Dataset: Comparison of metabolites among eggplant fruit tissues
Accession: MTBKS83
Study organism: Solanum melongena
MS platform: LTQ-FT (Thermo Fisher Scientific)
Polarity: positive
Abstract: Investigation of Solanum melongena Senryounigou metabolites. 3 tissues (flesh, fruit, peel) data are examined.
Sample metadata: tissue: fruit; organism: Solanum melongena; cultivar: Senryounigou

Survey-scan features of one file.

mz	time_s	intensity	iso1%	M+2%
559.352	3277	7.7e2	-	-
792.478	3277	7.4e2	-	-
1132.791	3280	3.0e3	87	-
1132.834	3280	2.5e3	72	-
378.016	3280	1.6e3	-	-
715.521	3280	1.4e3	-	-
714.483	3280	1.3e3	-	-
872.501	3280	9.8e2	-	-
873.532	3280	9.7e2	-	-
607.265	3280	9.7e2	-	-
1118.627	3280	9.4e2	-	-
1121.731	3280	8.2e2	-	-
436.283	3280	7.7e2	-	-
1132.533	3280	7.0e2	-	-
1119.605	3280	6.9e2	-	-
376.019	3282	1.8e3	-	-
714.532	3282	1.4e3	-	-
1490.084	3282	1.3e3	-	-
1132.614	3282	1.3e3	61	-
1147.759	3282	1.2e3	-	-
1101.636	3282	1.1e3	-	-
309.998	3282	1.0e3	-	-
1120.788	3282	6.4e2	-	-
189.015	3282	5.9e2	-	-
806.538	3282	5.7e2	-	-
566.350	3285	6.1e2	-	-
696.541	3285	5.8e2	-	-
1118.578	3285	5.7e2	-	-
559.343	3285	5.4e2	-	-
886.604	3285	5.1e2	-	-
1132.568	3288	1.1e3	69	-
716.522	3288	7.9e2	-	-
797.517	3291	1.1e3	-	-
436.290	3291	8.5e2	-	-
1491.092	3291	8.0e2	-	-
306.742	3291	5.2e2	-	-
792.608	3291	4.9e2	-	-
1146.756	3294	1.9e3	-	-
613.458	3294	1.7e3	-	-
887.560	3294	1.0e3	-	-
